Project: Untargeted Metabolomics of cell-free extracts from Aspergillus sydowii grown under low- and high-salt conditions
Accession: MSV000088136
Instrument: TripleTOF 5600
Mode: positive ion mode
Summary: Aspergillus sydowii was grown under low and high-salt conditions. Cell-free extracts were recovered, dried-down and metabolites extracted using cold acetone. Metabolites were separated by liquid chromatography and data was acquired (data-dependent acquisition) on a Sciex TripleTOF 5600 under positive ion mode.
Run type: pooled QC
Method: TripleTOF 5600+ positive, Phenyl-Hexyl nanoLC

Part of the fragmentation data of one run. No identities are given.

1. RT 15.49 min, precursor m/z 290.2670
  290.270;10000
  244.132;1509
  227.163;1045
  209.156;1003
  272.104;980
  202.107;810
  272.255;760
  237.157;709
  173.125;652
  136.064;537
  255.150;475
  209.088;430
  272.051;327
  272.177;327
  202.120;282
  127.044;112
  123.112;110

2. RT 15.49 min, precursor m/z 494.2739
  423.238;10000
  378.178;4102
  494.275;2590
  293.129;875
  366.177;802
  293.119;785
  174.157;259
  202.101;223
  265.126;213
  129.102;208
  423.200;162
  458.229;112

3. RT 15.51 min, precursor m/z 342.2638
  342.262;10000
  218.140;1257
  236.134;410
  202.109;340
  324.168;265
  201.114;261
  145.045;255
  143.094;187
  183.119;174
  324.083;166
  324.240;166
  188.152;152
  123.112;133
  324.201;133
  324.217;133
  295.128;126
  168.185;107
  203.114;105
  324.022;99
  173.043;97
  307.167;97
  168.140;96
  168.171;96
  296.109;95
  296.156;95
  250.153;87
  236.148;85
  216.121;81
  167.100;71
  147.067;67
  301.150;64
  284.189;62
  70.067;62
  123.122;61
  261.176;60
  112.118;58

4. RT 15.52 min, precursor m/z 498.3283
  435.257;10000
  215.128;8705
  303.174;2076
  453.264;1944
  391.221;1806
  480.231;1667
  259.161;1225
  347.221;1135
  480.284;1057
  259.144;898
  347.192;851
  303.204;795
  462.274;655
  89.058;575
  291.196;519
  283.174;512
  457.236;488
  453.238;486
  283.114;384
  148.835;372
  408.270;308
  400.225;304
  177.108;304
  391.258;301
  324.238;274
  312.174;269
  99.117;227
  197.125;214
  480.321;167

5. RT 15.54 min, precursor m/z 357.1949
  357.191;10000
  202.107;7420
  268.998;6049
  284.179;3230
  311.137;3125
  339.197;2999
  339.243;2999
  339.137;2823
  321.160;2489
  216.117;2465
  123.114;2392
  317.212;2388
  198.185;2360
  191.122;2184
  115.041;2156
  257.145;2151
  321.180;1889
  311.093;1774
  171.123;1754
  172.126;1571
  298.177;1571
  184.133;1560
  124.123;1440
  150.086;1408
  311.073;1352
  321.212;1287
  269.180;1257
  341.245;1239
  228.119;1158
  227.142;1155
  143.093;1145
  283.191;1129
  283.036;1128
  241.140;1116
  269.082;1100
  341.015;1061

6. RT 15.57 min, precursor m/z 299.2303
  283.047;10000
  168.146;1759
  200.174;1488
  257.246;1462
  267.023;1289
  200.157;1248
  281.045;1016
  186.999;713
  286.164;574
  264.128;551
  186.155;538
  281.164;427
  281.201;427
  186.144;411
  221.109;378
  187.005;359
  184.129;345
  281.068;284
  267.007;277
  154.163;211
  187.015;180
  71.087;143
  281.242;142
  243.058;132
  236.161;130
  211.168;123

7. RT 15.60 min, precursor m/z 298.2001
  298.201;10000
  282.052;7856
  167.143;5557
  280.192;1161
  266.014;459
  281.042;440
  115.042;422
  123.132;374
  202.103;373
  249.993;356
  284.025;253
  257.068;240
  149.128;229
  132.063;215
  262.184;182
  253.146;179
  109.100;157
  145.045;135
  143.092;135
  216.116;83

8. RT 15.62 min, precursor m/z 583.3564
  583.352;10000
  369.239;2520
  216.122;1467
  451.327;304
  298.191;210
  123.118;193
  159.063;168

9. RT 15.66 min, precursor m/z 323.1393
  305.127;10000
  131.047;7285
  158.058;4651
  146.060;2273
  305.207;2125
  305.250;2061
  289.123;1740
  175.096;983
  305.233;966
  288.097;868
  160.073;741
  157.077;734
  158.068;643
  235.146;632
  202.097;598
  234.018;505
  130.063;480
  175.081;437
  174.092;435
  287.238;433
  306.117;433
  305.305;432
  167.099;427
  143.068;395
  123.044;366
  159.974;313
  135.081;288
  123.117;275
  103.058;251
  189.984;227
  188.990;227
  305.173;223
  127.076;186
  277.151;137
  103.050;130

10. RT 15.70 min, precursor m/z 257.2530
  212.203;10000
  211.145;8096
  239.161;6198
  143.085;3090
  221.157;2931
  211.160;2173
  175.151;2158
  161.132;2156
  145.121;2047
  239.123;1156
  102.099;1098
  239.115;1051
  183.157;920
  203.141;872
  179.144;727
  211.094;592
  169.121;530
  157.096;511
  155.138;508
  137.133;477
  239.081;420
  239.189;420
  203.176;387
  193.136;378
  147.116;330
  139.148;321
  129.050;309
  109.103;284
  69.069;226
  57.074;205
  157.103;170
  123.117;151
  95.093;133

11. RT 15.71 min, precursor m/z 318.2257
  300.218;10000
  226.178;9272
  208.167;3154
  202.109;1481
  283.192;1293
  227.161;1184
  180.182;1146
  272.076;1099
  123.119;891
  272.263;845
  198.191;817
  284.175;777
  184.135;742
  272.224;676
  243.151;639
  227.140;463
  99.047;442
  199.147;434
  151.057;420
  244.177;400
  163.157;392
  119.087;391
  229.148;388
  209.154;370
  195.025;358
  190.142;353
  81.074;331
  260.106;331
  216.124;301
  175.147;271
  309.171;270
  301.163;267
  169.096;266
  75.029;266
  300.249;266
  290.223;262

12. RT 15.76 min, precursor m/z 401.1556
  383.146;10000
  330.110;7886
  401.155;5630
  217.084;5088
  351.120;3289
  167.073;2793
  315.090;2573
  383.232;1931
  247.091;1876
  365.308;1697
  307.094;1659
  343.117;1644
  337.111;1558
  291.103;1447
  323.132;1383
  247.106;1209
  331.105;1185
  368.124;1135
  355.076;1115
  202.106;1094
  336.112;1085
  299.089;1024
  319.094;916
  343.184;914
  331.122;897
  371.146;874
  320.092;847
  356.123;819
  383.219;811
  352.132;778
  187.074;728
  365.166;679
  365.139;641
  309.099;624
  271.096;585
  365.096;565

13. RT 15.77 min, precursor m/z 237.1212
  191.117;10000
  237.122;6997
  219.152;3625
  217.138;1761
  123.057;760
  219.114;626
  219.082;604
  177.126;582
  173.106;537
  195.096;509
  159.114;497
  125.058;473
  191.045;403
  149.025;338
  123.002;323
  135.057;305
  201.164;289
  165.903;282
  165.094;262
  191.181;262
  219.195;259
  57.071;253
  179.054;234
  163.111;223
  149.036;214
  193.079;203
  177.045;194
  163.033;186
  149.053;178
  163.075;168
  91.056;167
  197.075;164
  193.894;162
  193.154;162
  145.063;158
  161.132;148

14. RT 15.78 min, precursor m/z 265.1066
  217.140;10000
  219.156;7695
  205.075;5347
  247.119;4265
  175.111;2759
  245.170;2617
  179.050;1489
  173.059;1166
  217.083;1053
  247.189;1050
  145.065;861
  235.093;790
  105.033;772
  229.119;768
  201.129;737
  135.062;626
  190.063;581
  173.007;555
  201.072;532
  173.094;519
  149.075;515
  129.040;497
  247.209;491
  219.085;480
  207.076;472
  159.120;453
  173.018;452
  75.029;419
  247.160;417
  117.069;414
  171.077;388
  187.081;385
  237.152;361
  149.022;357
  91.054;339
  181.067;336

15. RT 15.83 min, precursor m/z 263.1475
  245.103;10000
  217.137;6777
  139.040;6675
  227.118;4050
  199.109;3210
  133.055;2883
  201.091;2554
  245.127;1996
  205.074;1790
  173.096;1644
  153.129;1547
  217.098;1473
  157.102;1254
  245.150;1174
  227.100;1130
  205.068;1074
  189.092;1031
  165.058;964
  131.095;859
  245.221;783
  235.090;767
  181.106;673
  71.088;632
  129.066;568
  95.050;500
  171.123;327
  145.065;301
  121.028;275

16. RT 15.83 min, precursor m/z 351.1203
  333.110;10000
  305.112;2877
  247.167;1624
  202.105;1022
  351.122;865
  333.201;670
  315.187;568
  181.024;481
  297.225;433
  293.168;424
  305.071;373
  333.245;309
  324.220;305
  153.090;287
  232.142;287
  293.180;242
  333.167;241
  333.219;218
  143.093;203
  315.246;201
  201.120;187
  255.116;181
  81.070;178
  235.032;173
  315.142;167
  291.164;161
  263.128;153
  251.153;149
  229.162;143
  109.069;138
  327.199;136
  287.206;128
  265.848;123
  255.169;120
  249.158;119
  315.226;111

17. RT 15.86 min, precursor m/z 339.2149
  247.167;10000
  293.176;4539
  229.158;764
  265.186;591
  321.176;555
  245.146;537
  194.113;432
  81.071;319
  123.116;250
  180.113;238
  285.152;224
  143.092;164
  295.928;152
  293.059;152

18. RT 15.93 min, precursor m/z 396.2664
  229.143;10000
  361.216;3517
  379.240;1159
  350.135;1113
  273.172;1038
  378.249;1028
  296.171;1023
  361.235;879
  333.193;844
  304.157;807
  227.033;797
  350.097;618
  379.218;579
  229.172;500
  350.217;495
  262.078;428
  223.145;395
  202.109;376
  337.089;364
  186.061;361
  315.236;352
  195.114;277
  378.302;257
  312.111;234
  285.163;223
  184.174;179

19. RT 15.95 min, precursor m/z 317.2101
  271.190;10000
  271.213;7571
  209.113;7450
  255.212;6758
  299.245;6685
  299.189;6044
  253.196;5270
  271.264;4545
  271.250;3637
  299.215;2546
  273.181;2432
  229.098;2227
  211.146;2139
  203.106;2098
  299.203;1910
  225.091;1656
  209.135;1597
  135.085;1283
  271.089;1211
  245.151;1152
  281.240;925
  123.119;817
  202.100;785
  273.217;608
  271.157;606
  163.115;470
  149.101;449
  123.085;408

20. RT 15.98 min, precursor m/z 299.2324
  283.049;10000
  299.235;3003
  281.045;1531
  255.207;1521
  281.219;1140
  253.198;1095
  281.064;1089
  202.107;1077
  200.164;845
  186.996;698
  211.066;629
  210.174;627
  257.243;590
  243.148;540
  267.010;509
  227.211;457
  171.100;425
  253.155;413
  239.130;402
  211.153;378
  254.175;345
  281.179;327
  217.129;319
  205.119;310
  282.043;291
  219.125;288
  245.142;271
  147.114;263
  145.098;261
  143.090;259
  209.070;250
  161.130;247
  203.116;247
  199.085;244
  135.117;226
  281.126;218

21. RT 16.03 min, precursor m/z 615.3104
  615.316;10000
  401.193;6084
  216.123;2095
  351.217;689
  202.110;523
  354.187;519
  123.119;510
  365.204;351
  361.158;349
  585.351;222
  385.200;180
  334.182;168

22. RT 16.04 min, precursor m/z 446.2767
  446.275;10000
  136.063;1710
  342.015;1169
  335.237;857
  341.018;501
  428.265;467
  410.273;336
  428.286;317
  353.254;303
  328.184;163
  275.190;154
  430.082;134
  227.136;130
  253.150;118
  317.211;101
  147.067;98
  155.106;92
  73.048;86
  430.111;79
  202.103;74
  311.222;65
  209.131;62
  405.153;56
  371.259;53

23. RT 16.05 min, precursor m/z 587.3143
  587.313;10000
  373.195;3857
  216.124;2944
  202.107;355
  326.198;342
  123.117;288
  298.201;192
  540.317;189
  455.273;183
  125.096;133
  399.221;114
  333.179;102
  159.060;101
  333.160;92
  326.178;91
  540.343;57
  216.152;54

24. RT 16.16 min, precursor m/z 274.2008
  274.197;10000
  256.189;8447
  132.065;4507
  115.040;2211
  100.038;918
  256.132;914
  221.146;850
  57.071;663
  251.183;453
  175.157;439
  183.138;387
  200.126;313
  172.101;281
  69.072;237
  242.163;111
  228.179;108

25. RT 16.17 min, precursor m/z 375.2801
  357.268;10000
  375.277;3286
  355.265;1348
  339.259;813
  359.067;640
  215.170;424
  270.996;409
  269.998;299
  201.154;289
  202.103;283
  321.246;273
  301.103;252
  357.141;237
  227.165;236
  339.276;235
  159.109;220
  257.219;162
  373.272;156
  339.237;149
  214.174;148
  305.070;141
  248.177;131
  246.172;127
  243.199;126
  233.179;123
  222.164;120
  217.190;119
  209.129;117
  208.131;117
  347.235;113
  303.231;109
  319.251;108
  301.207;105
  164.110;104

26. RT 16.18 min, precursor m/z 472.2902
  472.289;10000
  258.169;3877
  216.122;3381
  123.116;338
  284.186;194
  201.114;169
  159.064;150
  242.138;142
  340.244;127
  298.204;121
  218.138;121
  176.091;108
  431.266;63
  298.193;58
  255.168;52

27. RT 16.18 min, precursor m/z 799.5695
  355.261;10000
  373.269;2478
  337.263;1063
  337.241;773
  241.198;578
  373.300;481
  373.291;442
  391.283;400
  247.170;382
  159.117;367
  391.180;320
  391.272;320
  366.834;310
  472.264;176
  216.122;119

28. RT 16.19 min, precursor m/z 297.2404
  281.050;10000
  279.233;1920
  297.241;980
  261.224;534
  279.158;339
  265.013;310
  251.176;264
  265.029;253
  251.159;232
  243.212;223
  137.093;206
  259.144;191
  241.136;185
  239.160;180
  261.149;169
  191.141;151
  202.111;149
  209.138;145
  133.063;137
  251.106;136
  287.130;129
  215.120;126
  197.116;120
  223.163;114
  95.086;109
  226.122;107

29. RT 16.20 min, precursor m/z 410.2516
  235.106;10000
  214.130;2401
  376.185;2251
  175.086;1192
  120.080;1006
  86.097;941
  217.097;647
  397.156;567
  213.056;528
  190.085;496
  236.112;495
  149.093;460
  263.105;429
  332.131;368
  377.178;366
  130.066;320
  218.085;299
  327.211;275
  202.108;273
  172.075;270
  345.217;269
  186.133;262
  303.200;252
  169.106;247
  197.104;242
  245.085;223
  279.143;204
  165.089;186
  324.136;184
  392.240;178
  352.256;173
  284.193;164
  242.126;159
  397.180;159
  70.067;157
  247.044;155

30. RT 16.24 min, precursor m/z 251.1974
  233.134;10000
  251.201;1841
  233.191;1594
  135.080;1120
  139.037;1110
  167.090;931
  209.082;745
  129.072;684
  205.196;588
  75.027;560
  166.083;397
  149.021;386
  121.084;358
  215.126;350
  121.029;328
  191.143;321
  177.050;307
  99.044;261
  169.105;253
  215.177;241
  208.084;237
  195.114;232
  163.080;206
  133.100;202
  191.110;201
  205.137;192
  145.104;183
  119.086;178
  157.099;164
  183.048;154
  233.070;145
  139.078;134
  107.087;131
  149.127;123
  117.055;123
  157.110;123

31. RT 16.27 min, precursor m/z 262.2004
  244.135;10000
  226.178;8347
  227.181;6754
  204.011;6704
  157.996;4828
  158.971;4305
  180.173;4295
  221.153;3809
  208.176;3079
  188.977;2934
  216.045;2508
  141.090;2028
  209.155;1852
  173.988;1689
  163.149;1635
  160.006;1619
  135.113;1488
  188.095;1171
  184.126;1158
  173.134;1123
  253.054;679
  57.072;645
  219.145;632
  151.079;525
  145.964;516

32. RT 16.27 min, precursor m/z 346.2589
  230.212;10000
  346.262;9819
  298.238;8799
  288.149;3997
  329.237;3481
  228.193;3201
  212.196;2266
  210.188;2255
  275.205;2249
  328.222;1919
  195.171;1877
  244.133;1466
  281.206;1421
  213.187;1414
  293.208;1244
  202.108;861
  256.122;775
  212.010;705
  210.157;702
  189.122;666
  329.214;659
  184.094;657
  175.113;641
  298.139;627
  293.184;622
  286.144;614
  275.231;602
  143.098;579
  210.172;526
  193.170;505
  177.156;500
  177.177;500
  177.165;483
  328.152;439
  328.239;439
  311.217;427

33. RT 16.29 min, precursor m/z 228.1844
  228.185;10000
  210.178;4639
  182.178;1326
  186.985;1278
  164.149;1096
  208.167;754
  180.174;638
  165.156;591
  181.173;512
  175.140;461
  183.168;429
  200.189;426
  192.146;395
  97.065;359
  174.143;334
  173.135;334
  145.954;306
  182.162;299
  182.087;299
  168.118;288
  211.158;276
  108.092;264
  187.030;260
  163.144;223
  96.088;217
  184.086;215
  128.947;180
  198.194;178
  182.152;171
  226.188;167
  163.156;162
  121.097;157
  71.084;147
  133.094;146
  210.089;138
  199.173;134

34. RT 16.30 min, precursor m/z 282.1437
  264.128;10000
  264.162;8752
  264.118;4376
  266.173;3139
  235.160;2360
  264.194;1876
  151.025;1418
  236.037;1182
  123.117;854

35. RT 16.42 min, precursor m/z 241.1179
  241.120;10000
  195.138;7900
  177.127;3093
  149.132;3066
  159.114;1993
  223.133;1613
  133.100;1497
  223.168;1473
  199.067;953
  81.070;812
  85.066;781
  135.119;712
  109.103;634
  205.125;624
  97.066;570
  223.068;558
  223.096;558
  157.065;546
  121.106;531
  135.110;506
  93.074;486
  167.138;454
  223.149;390
  156.101;389
  107.083;386
  139.071;381
  95.090;370
  208.112;359
  183.050;337
  183.075;337
  158.975;314
  131.080;285
  111.080;262
  197.064;262
  197.106;262
  195.168;261

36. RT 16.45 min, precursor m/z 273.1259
  273.128;10000
  237.161;751
  167.092;652
  185.102;620
  129.054;480
  227.175;417
  255.085;416
  237.184;401
  147.044;355
  176.097;345
  255.200;338
  190.983;337
  158.083;307
  107.081;303
  229.121;295
  185.159;266
  159.111;246
  227.190;245
  153.019;241
  209.154;235
  255.153;234
  69.036;216
  173.131;214
  235.095;200
  217.190;192
  185.192;177
  156.978;163
  145.100;157
  255.220;156
  232.028;149
  232.017;149
  220.122;145
  123.041;144
  211.061;142
  191.183;135
  185.141;133

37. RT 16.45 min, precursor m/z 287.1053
  287.108;10000
  269.146;1335
  229.072;704
  111.113;613
  251.161;553
  251.204;553
  199.169;492
  143.096;417
  269.130;381
  199.196;328
  188.161;319
  270.224;191

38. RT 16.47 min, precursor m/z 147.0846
  147.081;10000
  89.062;8145
  61.031;2781
  119.086;1236
  59.053;151
  91.055;149
  89.928;93

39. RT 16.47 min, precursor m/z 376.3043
  288.135;10000
  277.212;9811
  151.115;7243

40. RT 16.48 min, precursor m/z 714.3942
  267.067;10000
  385.165;8203
  367.156;6284
  349.144;5908
  266.061;3152
  348.142;2605
  384.172;2251
  366.152;1945
  478.197;1603
  438.171;971
  332.140;940
  350.149;721
  227.037;713
  253.053;510
  238.065;502
  560.268;443
  284.069;340
  268.072;323
  226.037;302
  239.074;252
  465.194;248
  330.124;244
  424.158;237
  252.043;213
  223.040;208
  380.127;187
  241.052;178
  254.068;176
  399.148;173
  613.278;166
  384.141;160
  211.040;153
  369.185;147
  244.032;142
  439.172;141
  265.052;135
